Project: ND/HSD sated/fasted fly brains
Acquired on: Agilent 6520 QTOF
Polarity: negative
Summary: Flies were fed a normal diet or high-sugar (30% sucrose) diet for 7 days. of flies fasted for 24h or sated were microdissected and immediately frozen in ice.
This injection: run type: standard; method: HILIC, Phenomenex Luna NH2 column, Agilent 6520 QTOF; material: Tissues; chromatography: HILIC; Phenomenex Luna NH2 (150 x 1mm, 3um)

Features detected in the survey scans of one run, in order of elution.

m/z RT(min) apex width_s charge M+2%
551.815 24.30 7.4e2 38 - -
561.819 24.30 7.0e2 7 - -
177.041 24.30 6.5e2 31 - -
399.863 24.32 1.2e3 149 - -
478.836 24.32 9.7e2 15 - -
581.813 24.32 8.7e2 70 - -
521.848 24.32 8.7e2 51 - -
968.001 24.32 8.6e2 124 - -
134.972 24.32 8.1e2 34 - -
198.954 24.32 8.0e2 14 - -
174.057 24.32 7.0e2 16 - -
594.777 24.33 1.9e3 69 - -
637.785 24.33 1.2e3 35 - -
553.817 24.33 1.1e3 22 - -
314.895 24.33 1.1e3 31 - -
212.914 24.33 1.0e3 36 - -
432.832 24.33 9.1e2 69 - -
598.820 24.33 7.4e2 50 - -
229.009 24.33 6.8e2 5 - -
708.775 24.33 6.6e2 25 - -
175.956 24.33 6.2e2 25 - -
837.750 24.35 6.5e2 36 - -
176.045 24.37 1.4e3 40 - -
275.880 24.37 9.4e2 41 - -
254.956 24.37 8.0e2 15 - -
485.991 24.37 6.4e2 17 - -
354.961 24.40 6.4e2 8 - -
374.854 24.42 1.1e3 26 - -
252.922 24.42 1.1e3 26 - -
176.931 24.42 1.0e3 46 - -
427.022 24.42 8.6e2 24 - -
716.761 24.42 8.0e2 54 - -
255.236 24.42 7.4e2 9 - -
96.971 24.42 7.3e2 12 - -
491.798 24.42 7.3e2 11 - -
208.072 24.42 6.7e2 7 - -
198.957 24.42 6.1e2 10 - -
226.941 24.43 1.1e3 15 - -
382.903 24.43 6.6e2 42 - -
412.917 24.45 1.1e3 15 - -
390.854 24.45 6.4e2 9 - -
412.531 24.47 8.5e2 7 - -
255.232 24.48 8.3e2 18 - -
150.941 24.48 6.7e2 11 - -
561.805 24.48 6.5e2 7 - -
304.919 24.48 6.2e2 5 - -
345.009 24.50 8.1e2 22 - -
343.996 24.50 7.2e2 41 - -
672.750 24.52 8.1e2 32 - -
516.824 24.52 6.6e2 15 - -
272.879 24.53 9.3e2 9 - -
558.061 24.53 6.8e2 24 - -
416.875 24.55 1.5e3 6 - -
838.745 24.55 9.2e2 89 - -
332.887 24.55 6.6e2 9 - -
490.801 24.57 1.5e3 123 - -
288.910 24.57 1.3e3 21 - -
733.771 24.57 6.6e2 16 - -
354.953 24.58 6.9e2 8 - -
778.774 24.58 6.6e2 91 - -
252.926 24.60 9.2e2 21 - -
561.816 24.60 7.2e2 16 - -
358.880 24.62 1.4e3 64 - -
191.022 24.62 1.2e3 14 - -
337.058 24.62 7.2e2 13 - -
339.898 24.63 1.1e3 65 - -
330.849 24.63 8.2e2 20 - -
150.937 24.63 7.0e2 13 - -
330.904 24.65 1.2e3 19 - -
176.934 24.65 9.9e2 15 - -
597.827 24.65 8.7e2 18 - -
198.952 24.65 8.6e2 13 - -
516.800 24.65 8.6e2 7 - -
312.983 24.65 8.0e2 27 - -
452.824 24.65 6.6e2 28 - -
639.784 24.67 1.5e3 242 - -
291.088 24.67 1.1e3 6 - -
318.510 24.67 1.1e3 11 - -
259.018 24.67 9.8e2 14 - -
254.907 24.68 1.3e3 45 - -
138.938 24.68 1.2e3 33 - -
253.020 24.68 8.2e2 16 - -
208.070 24.68 7.7e2 46 - -
134.972 24.68 6.6e2 12 - -
684.782 24.68 6.3e2 18 - -
374.853 24.70 1.4e3 53 - -
553.819 24.70 1.1e3 86 - -
379.907 24.70 1.1e3 17 - -
1034.987 24.70 8.8e2 45 - -
276.882 24.70 8.7e2 11 - -
726.792 24.70 8.0e2 57 - -
186.975 24.72 1.6e3 91 - -
691.974 24.72 1.2e3 57 - -
291.085 24.72 1.2e3 11 - -
275.884 24.73 8.4e2 12 - -
735.769 24.73 7.4e2 46 - -
431.836 24.73 6.9e2 19 - -
733.766 24.73 6.3e2 22 - -
176.048 24.75 8.2e2 13 - -
674.798 24.75 7.7e2 26 - -
134.975 24.75 7.4e2 8 - -
317.892 24.75 6.8e2 25 - -
408.821 24.75 6.6e2 16 - -
630.793 24.77 8.3e2 111 - -
516.819 24.78 7.0e2 9 - -
175.957 24.78 6.1e2 10 - -
338.987 24.80 1.5e3 20 - -
595.796 24.80 1.0e3 11 - -
337.064 24.80 7.1e2 43 - -
253.022 24.82 6.6e2 8 - -
186.977 24.83 1.5e3 6 - -
416.873 24.83 1.4e3 60 - -
638.030 24.83 9.2e2 48 - -
502.841 24.83 8.7e2 9 - -
736.770 24.83 7.3e2 20 - -
381.906 24.83 6.9e2 63 - -
379.911 24.85 9.6e2 7 - -
983.998 24.85 9.0e2 61 - -
259.019 24.85 8.0e2 7 - -
255.234 24.85 8.0e2 34 - -
276.932 24.85 7.4e2 19 - -
272.883 24.87 8.6e2 57 - -
452.831 24.87 8.1e2 21 - -
561.808 24.87 6.2e2 7 - -
459.829 24.87 6.1e2 18 - -
735.773 24.90 8.1e2 20 - -
186.973 24.92 1.5e3 7 - -
288.910 24.93 1.4e3 88 - -
166.022 24.93 1.3e3 7 - -
330.848 24.93 8.0e2 20 - -
516.800 24.93 7.1e2 7 - -
319.890 24.93 6.3e2 17 - -
354.958 24.95 8.6e2 26 - -
356.994 24.95 7.2e2 13 - -
372.971 24.95 6.3e2 6 - -
254.903 24.97 9.3e2 8 - -
431.830 24.97 7.9e2 10 - -
276.929 24.97 7.8e2 20 - -
208.070 24.97 6.1e2 8 - -
734.769 24.98 1.4e3 76 - -
318.513 24.98 1.2e3 14 - -
431.838 24.98 6.6e2 11 - -
812.748 24.98 6.2e2 55 - -
208.072 24.98 6.1e2 15 - -
330.902 25.00 1.0e3 21 - -
253.021 25.00 6.8e2 8 - -
319.885 25.05 6.4e2 12 - -
176.933 25.12 7.1e2 16 - -
252.923 25.15 1.0e3 15 - -
312.981 25.17 8.2e2 13 - -
176.044 25.17 8.1e2 16 - -
276.881 25.17 6.8e2 24 - -
196.906 25.18 1.3e3 96 - -
98.953 25.18 6.5e2 30 - -
212.916 25.20 7.2e2 20 - -
431.835 25.20 6.5e2 6 - -
166.025 25.22 1.1e3 41 - -
613.784 25.22 7.5e2 21 - -
516.826 25.22 7.0e2 14 - -
208.068 25.22 7.0e2 17 - -
275.017 25.23 8.3e2 72 - -
516.796 25.23 6.6e2 13 - -
596.812 25.25 1.2e3 9 1 -
354.956 25.25 8.3e2 30 - -
275.884 25.25 7.6e2 25 - -
295.888 25.25 6.2e2 58 - -
260.918 25.27 1.2e3 12 - -
254.955 25.27 6.3e2 22 - -
362.054 25.28 7.2e2 8 - -
403.556 25.30 1.1e3 23 - -
551.815 25.30 7.1e2 10 - -
431.831 25.30 6.6e2 9 - -
581.813 25.30 6.5e2 18 - -
199.000 25.32 6.7e2 28 - -
544.850 25.32 6.7e2 17 - -
254.959 25.33 7.2e2 8 - -
701.804 25.35 6.5e2 7 - -
314.892 25.38 9.6e2 23 - -
551.822 25.38 6.5e2 17 - -
313.905 25.40 7.5e2 18 - -
373.860 25.40 6.3e2 21 - -
701.793 25.42 7.4e2 7 1 -
726.784 25.42 6.7e2 7 - -
442.869 25.47 1.3e3 67 - -
371.871 25.47 9.4e2 12 - -
270.929 25.48 8.4e2 8 - -
285.100 25.48 6.3e2 26 - -
312.982 25.48 6.3e2 13 - -
538.804 25.52 6.2e2 51 - -
596.816 25.53 1.4e3 14 - -
330.907 25.53 1.1e3 34 - -
138.937 25.53 8.9e2 8 - -
319.888 25.53 6.7e2 34 - -
257.923 25.55 1.8e3 11 - -
1034.990 25.55 9.2e2 93 - -
544.844 25.55 8.7e2 18 - -
561.814 25.55 6.7e2 15 - -
313.901 25.55 6.2e2 12 - -
406.543 25.60 1.7e3 17 2 -
330.849 25.60 9.7e2 24 - -
